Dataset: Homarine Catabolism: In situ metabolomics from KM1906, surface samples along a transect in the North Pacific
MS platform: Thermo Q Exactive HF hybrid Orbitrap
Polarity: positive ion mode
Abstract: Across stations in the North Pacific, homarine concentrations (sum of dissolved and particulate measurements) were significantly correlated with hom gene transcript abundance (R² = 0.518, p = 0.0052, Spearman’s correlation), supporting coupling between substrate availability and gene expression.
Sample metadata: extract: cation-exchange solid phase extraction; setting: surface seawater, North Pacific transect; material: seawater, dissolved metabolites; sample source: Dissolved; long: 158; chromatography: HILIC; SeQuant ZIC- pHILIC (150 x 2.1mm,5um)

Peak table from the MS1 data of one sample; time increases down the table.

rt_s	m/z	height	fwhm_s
1119	81.070	1.8e4	23
1120	440.906	2.1e4	53
1120	189.113	1.6e4	12
1120	111.044	1.6e4	8
1121	392.960	2.0e4	49
1121	124.041	1.6e4	18
1121	226.936	1.6e4	57
1121	232.114	1.5e4	47
1123	117.066	1.5e4	24
1124	184.920	1.8e4	24
1124	462.147	1.7e4	50
1124	480.860	1.5e4	13
1125	175.119	2.9e4	36
1125	473.897	2.0e4	72
1125	213.077	1.5e4	20
1126	390.964	2.3e4	82
1127	212.165	1.7e4	58
1129	447.347	1.8e4	17
1129	151.097	1.7e4	43
1129	211.169	1.7e4	39
1129	358.877	1.6e4	10
1129	318.939	4.2e4	51
1129	123.081	1.7e4	75
1129	153.127	1.6e4	38
1129	234.133	1.5e4	32
1130	355.368	2.0e4	57
1131	395.920	3.6e4	138
1131	172.116	1.8e4	19
1131	421.873	1.6e4	27
1131	438.843	1.6e4	19
1131	416.373	1.6e4	16
1131	480.858	1.6e4	10
1132	274.936	1.9e4	13
1132	301.884	1.6e4	15
1133	370.982	1.5e4	18
1134	399.891	5.3e4	242
1135	506.852	1.8e4	24
1136	456.883	1.9e4	156
1136	552.871	1.9e4	66
1136	156.077	1.6e4	38
1136	86.097	1.5e4	30
1137	123.067	4.1e4	246
1137	195.122	2.1e4	32
1137	136.076	1.6e4	32
1138	346.982	1.8e4	61
1138	97.051	1.5e4	25
1140	159.022	1.7e4	15
1140	229.199	1.7e4	27
1140	104.107	1.5e4	27
1142	397.915	3.1e4	143
1142	111.044	1.6e4	18
1142	198.001	1.6e4	14
1143	126.091	1.8e4	22
1143	81.070	1.6e4	21
1146	149.060	5.4e4	613
1146	478.865	5.4e4	239
1146	103.087	2.2e4	15
1146	492.324	1.8e4	51
1146	323.910	1.6e4	62
1146	289.248	1.5e4	11
1147	234.077	7.4e4	240
1147	298.902	1.7e4	64
1147	137.096	1.5e4	40
1148	552.871	1.9e4	61
1148	212.212	1.6e4	39
1148	251.985	1.5e4	46
1150	620.781	1.5e4	10
1151	399.347	1.5e4	22
1152	139.988	3.5e4	160
1152	261.121	2.1e4	116
1153	179.064	1.8e4	62
1153	108.045	1.8e4	24
1153	234.133	1.6e4	15
1155	77.039	4.4e4	67
1155	322.867	1.6e4	78
1156	169.086	2.6e4	67
1157	102.067	2.1e4	66
1157	274.936	1.7e4	16
1158	129.077	2.6e4	101
1158	72.045	1.5e4	7
1159	142.939	3.2e4	122
1159	115.050	2.4e4	31
1159	506.852	2.2e4	38
1159	164.107	1.5e4	11
1162	164.921	4.7e4	240
1164	117.066	1.6e4	13
1164	129.066	1.5e4	35
1165	420.332	2.1e4	94
1165	265.177	1.7e4	83
1165	476.891	1.5e4	17
1166	303.903	1.7e4	22
1166	227.262	1.6e4	5
1167	136.076	1.9e4	14
1168	173.081	1.6e4	35
1169	108.056	1.5e4	5
1170	166.064	1.9e4	67
1171	124.041	2.8e4	7
1171	370.982	1.5e4	20
1172	404.859	1.8e4	21
1173	165.068	1.7e4	21
